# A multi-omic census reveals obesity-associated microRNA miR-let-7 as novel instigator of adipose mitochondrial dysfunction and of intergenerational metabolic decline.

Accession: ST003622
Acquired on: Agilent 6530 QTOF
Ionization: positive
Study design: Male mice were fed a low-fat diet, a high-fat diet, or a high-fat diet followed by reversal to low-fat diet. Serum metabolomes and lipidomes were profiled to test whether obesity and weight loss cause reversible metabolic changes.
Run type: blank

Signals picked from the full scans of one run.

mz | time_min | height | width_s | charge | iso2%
273.166 | 7.68 | 1.1e3 | 6 | - | -
917.418 | 7.68 | 9.9e2 | 6 | - | -
362.930 | 7.68 | 9.8e2 | 5 | - | -
399.215 | 7.68 | 1.7e3 | 3 | 1 | -
279.155 | 7.68 | 1.0e3 | 4 | - | -
122.093 | 7.69 | 2.1e3 | 5 | - | -
341.357 | 7.69 | 1.0e3 | 3 | - | -
712.439 | 7.69 | 1.0e3 | 4 | - | -
102.210 | 7.69 | 8.1e2 | 9 | - | -
681.491 | 7.69 | 7.8e2 | 6 | - | -
332.330 | 7.69 | 7.6e2 | 12 | - | -
406.204 | 7.69 | 3.0e3 | 32 | - | -
145.079 | 7.69 | 2.4e3 | 4 | - | -
124.087 | 7.69 | 1.1e3 | 29 | - | -
546.396 | 7.69 | 9.8e2 | 4 | - | -
102.087 | 7.69 | 7.5e2 | 3 | - | -
103.131 | 7.70 | 1.8e3 | 18 | - | -
229.271 | 7.70 | 9.6e2 | 4 | - | -
435.331 | 7.70 | 7.5e2 | 2 | - | -
360.343 | 7.71 | 1.0e3 | 5 | - | -
421.484 | 7.71 | 8.7e2 | 4 | - | -
448.352 | 7.71 | 8.7e2 | 2 | - | -
361.219 | 7.71 | 8.5e2 | 4 | - | -
200.239 | 7.71 | 8.3e2 | 5 | - | -
104.107 | 7.72 | 1.2e3 | 5 | - | -
736.515 | 7.72 | 8.4e2 | 12 | - | -
263.077 | 7.72 | 1.9e3 | 30 | - | -
663.449 | 7.72 | 7.6e2 | 6 | - | -
294.181 | 7.73 | 1.3e3 | 9 | - | -
362.924 | 7.73 | 1.1e3 | 9 | - | -
915.416 | 7.73 | 3.2e3 | 6 | 1 | -
136.055 | 7.73 | 1.1e3 | 6 | - | -
304.298 | 7.73 | 1.1e3 | 15 | - | -
407.202 | 7.73 | 1.0e3 | 3 | - | -
681.994 | 7.73 | 8.0e2 | 8 | - | -
368.426 | 7.73 | 7.6e2 | 2 | - | -
810.551 | 7.74 | 1.3e3 | 4 | - | -
147.983 | 7.75 | 1.5e3 | 14 | - | -
100.185 | 7.75 | 1.2e3 | 2 | - | -
284.331 | 7.75 | 7.5e2 | 9 | - | -
